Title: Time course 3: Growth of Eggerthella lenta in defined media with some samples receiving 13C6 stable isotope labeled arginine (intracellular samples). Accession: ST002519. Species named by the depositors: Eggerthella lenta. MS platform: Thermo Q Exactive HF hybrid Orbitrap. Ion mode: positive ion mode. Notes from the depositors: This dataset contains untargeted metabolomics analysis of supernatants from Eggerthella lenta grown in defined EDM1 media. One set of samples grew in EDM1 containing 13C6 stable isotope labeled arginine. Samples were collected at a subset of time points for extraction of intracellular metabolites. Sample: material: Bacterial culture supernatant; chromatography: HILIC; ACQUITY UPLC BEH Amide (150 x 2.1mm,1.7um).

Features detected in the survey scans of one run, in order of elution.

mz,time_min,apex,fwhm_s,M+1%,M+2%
434.8216,3.23,4.8e4,17,-,-
179.0643,3.23,3.9e4,9,-,-
177.9802,3.23,3.5e4,4,-,-
119.0712,3.23,3.1e4,10,-,-
144.9501,3.23,3.0e4,14,-,-
146.9873,3.23,3.0e4,10,-,-
313.9287,3.23,2.8e4,5,-,-
115.9642,3.24,1.1e5,52,-,-
228.0083,3.24,4.4e4,5,-,-
195.3998,3.27,3.2e4,14,-,-
214.1490,3.28,2.5e5,12,-,-
88.0216,3.28,2.6e4,5,-,-
198.1768,3.29,2.5e5,11,-,-
214.0603,3.29,7.5e4,15,-,-
74.1085,3.29,6.3e4,10,-,-
214.0507,3.29,5.4e4,10,-,-
105.0699,3.29,4.7e4,21,-,-
214.9775,3.29,8.3e4,17,-,-
213.2075,3.29,8.2e4,17,-,-
80.0496,3.29,4.6e4,13,-,-
183.0319,3.29,4.4e4,7,-,-
313.1435,3.29,3.6e4,8,-,-
147.9776,3.29,3.6e4,11,-,-
114.9351,3.29,3.4e4,5,-,-
64.0160,3.29,3.1e4,9,-,-
132.0657,3.29,3.0e4,19,-,-
214.0672,3.30,1.9e5,4,-,-
141.9526,3.30,1.4e5,7,-,-
117.9597,3.30,4.0e4,67,-,-
101.0711,3.30,3.0e4,5,-,-
182.0219,3.30,2.7e4,8,-,-
141.9652,3.31,1.9e5,48,-,-
196.1558,3.31,1.1e5,24,-,-
198.1957,3.31,8.6e4,11,-,-
99.0135,3.31,5.6e4,6,-,-
143.1543,3.31,3.2e4,6,-,-
225.2053,3.31,3.0e4,5,-,-
214.0707,3.33,2.6e5,4,-,-
196.2215,3.35,6.2e4,8,-,-
171.1128,3.35,3.4e4,7,-,-
371.3159,3.35,3.1e4,5,-,-
460.7800,3.35,2.6e4,7,-,-
139.9924,3.35,2.5e4,4,-,-
215.1044,3.36,9.0e4,5,-,-
81.0448,3.36,2.8e4,4,-,-
214.0297,3.37,2.6e5,11,13,-
74.0941,3.37,1.5e5,11,-,-
237.0061,3.37,1.1e5,7,-,-
158.0238,3.37,8.5e4,10,-,-
140.9666,3.37,4.4e4,5,-,-
141.9526,3.37,1.7e5,10,-,-
196.1195,3.37,9.0e4,21,-,-
74.0848,3.37,7.0e4,21,-,-
141.9279,3.37,6.8e4,19,-,-
182.9401,3.37,6.3e4,38,-,-
99.9481,3.37,4.6e4,21,-,-
432.8228,3.37,3.8e4,8,-,-
176.9598,3.37,2.9e4,13,-,-
73.0890,3.37,2.8e4,14,-,-
214.0332,3.39,2.9e5,17,12,-
214.1440,3.39,1.8e5,8,-,-
90.5071,3.39,3.0e4,4,-,-
214.0670,3.41,2.0e5,8,-,-
78.0422,3.41,5.0e4,8,-,-
223.0543,3.41,5.0e4,33,-,-
99.9691,3.41,4.7e4,7,-,-
152.0475,3.41,4.4e4,12,-,-
168.9197,3.41,3.9e4,18,-,-
157.0195,3.41,2.9e4,7,-,-
434.8221,3.41,2.8e4,5,-,-
141.9694,3.41,6.8e4,19,-,-
183.0009,3.41,5.6e4,10,-,-
164.1072,3.41,5.0e4,54,-,-
151.0966,3.41,4.0e4,24,-,-
197.9799,3.41,3.3e4,18,-,-
119.0815,3.41,3.0e4,15,-,-
139.0503,3.42,1.9e5,9,-,-
141.9524,3.42,1.8e5,19,-,-
142.0039,3.42,1.6e5,17,-,-
144.9753,3.42,6.3e4,12,-,-
177.9801,3.42,4.4e4,21,-,-
153.1388,3.42,4.2e4,5,-,-
144.9770,3.42,4.1e4,4,-,-
200.1846,3.42,4.0e4,6,-,-
145.9892,3.42,2.8e4,5,-,-
132.0657,3.42,2.6e4,5,-,-
215.1043,3.44,9.8e4,8,-,-
197.1680,3.44,9.7e4,8,-,-
198.1960,3.44,8.2e4,12,-,-
214.0469,3.44,5.1e4,4,-,-
214.2040,3.44,4.9e4,24,-,-
241.2280,3.44,4.4e4,15,-,-
143.1543,3.44,4.0e4,18,-,-
302.9160,3.44,3.0e4,15,-,-
437.1788,3.44,2.8e4,15,-,-
89.0710,3.44,2.6e4,6,-,-
131.9620,3.44,1.1e5,41,-,-
196.1507,3.44,8.9e4,3,-,-
99.0138,3.44,7.1e4,6,-,-
110.0602,3.44,5.1e4,47,-,-
182.9680,3.44,5.0e4,5,-,-
109.0225,3.44,3.2e4,11,-,-
118.0678,3.45,5.8e4,8,-,-
100.0393,3.45,4.0e4,39,-,-
88.0216,3.45,2.9e4,5,-,-
214.1258,3.46,7.7e4,4,-,-
196.2186,3.46,6.9e4,9,-,-
214.0352,3.47,2.1e5,12,-,-
140.9666,3.47,5.3e4,5,-,-
214.0397,3.47,4.6e4,4,-,-
214.1465,3.48,2.9e5,11,13,-
159.1211,3.48,1.9e5,179,-,-
214.1235,3.48,8.8e4,21,-,-
238.1233,3.48,8.1e4,7,-,-
143.0897,3.48,6.2e4,33,-,-
214.1328,3.48,4.0e4,4,-,-
64.0160,3.48,3.1e4,8,-,-
176.9598,3.48,2.8e4,5,-,-
196.1208,3.49,7.6e4,5,-,-
93.0403,3.49,3.7e4,6,-,-
190.9787,3.51,6.3e4,26,-,-
78.0423,3.51,5.5e4,16,-,-
203.1254,3.51,2.8e4,7,-,-
380.3372,3.51,2.8e4,4,-,-
140.9667,3.52,5.3e4,14,-,-
214.2104,3.52,4.9e4,8,-,-
182.1537,3.52,4.5e4,12,-,-
363.7899,3.52,4.2e4,14,-,-
200.0743,3.52,3.9e4,20,-,-
214.3120,3.52,3.5e4,6,-,-
313.9289,3.52,3.4e4,20,-,-
337.1213,3.52,3.3e4,4,-,-
288.1962,3.53,3.0e4,3,-,-
182.9973,3.54,1.2e5,13,-,-
158.1541,3.54,1.1e5,126,-,-
183.9844,3.54,1.1e5,4,-,-
156.1498,3.54,2.9e4,5,-,-
141.9898,3.55,5.2e4,19,-,-
99.0917,3.55,4.6e4,27,-,-
214.9780,3.56,7.1e4,11,-,-
99.0137,3.56,6.0e4,6,-,-
194.1181,3.56,4.5e4,52,-,-
121.0649,3.56,3.3e4,21,-,-
182.9691,3.57,5.1e4,25,-,-
228.2321,3.57,5.1e4,48,-,-
462.1468,3.57,3.6e4,74,-,-
141.9707,3.57,3.3e4,4,-,-
198.1950,3.58,8.9e4,9,-,-
196.1528,3.58,6.5e4,7,-,-
438.3791,3.58,5.0e4,65,-,-
300.2019,3.58,4.3e4,4,-,-
193.1425,3.58,3.3e4,9,-,-
110.5218,3.59,4.1e4,24,-,-
350.3267,3.59,3.0e4,10,-,-
99.0134,3.60,4.8e4,4,-,-
144.9626,3.60,4.2e4,26,-,-
194.1590,3.60,3.8e4,7,-,-
80.0496,3.60,3.7e4,18,-,-
214.0316,3.61,2.9e5,7,12,-
196.1791,3.61,2.2e5,32,-,-
214.0672,3.61,1.6e5,7,-,-
96.9610,3.61,1.2e5,30,-,-
184.9894,3.61,6.9e4,5,-,-
343.2121,3.61,3.8e4,14,-,-
114.9352,3.61,3.6e4,13,-,-
176.9598,3.61,3.4e4,8,-,-
192.1020,3.62,2.3e5,126,-,-
214.9718,3.62,1.4e5,5,-,-
213.2129,3.62,1.4e5,17,-,-
215.1044,3.62,9.8e4,13,-,-
196.9437,3.62,4.5e4,6,-,-
214.1326,3.62,4.4e4,3,-,-
154.1228,3.62,4.2e4,11,-,-
246.2427,3.62,3.9e4,11,-,-
309.8953,3.62,3.1e4,9,-,-
198.1769,3.63,2.7e5,20,-,-
198.1958,3.63,8.8e4,11,-,-
156.1384,3.63,5.7e4,10,-,-
188.1068,3.63,3.4e4,12,-,-
542.7000,3.63,3.4e4,4,-,-
434.8217,3.63,3.1e4,13,-,-
214.1499,3.64,2.4e5,5,-,-
196.2225,3.64,5.3e4,4,-,-
187.0169,3.65,2.9e4,8,-,-
197.1680,3.67,9.9e4,13,-,-
196.2203,3.67,7.4e4,24,-,-
437.7965,3.67,5.4e4,13,-,-
238.2273,3.67,4.7e4,7,-,-
230.2475,3.67,4.4e4,27,-,-
171.1128,3.67,2.8e4,6,-,-
99.0138,3.68,7.0e4,7,-,-
152.0475,3.68,4.3e4,5,-,-
300.2022,3.68,4.1e4,5,-,-
200.1847,3.68,2.8e4,4,-,-
221.9942,3.69,3.7e4,4,-,-
225.2041,3.69,2.9e4,13,-,-
196.1519,3.70,6.5e4,8,-,-
432.2385,3.70,2.8e4,12,-,-
65.0262,3.70,2.7e4,5,-,-
214.0352,3.71,2.1e5,9,-,-
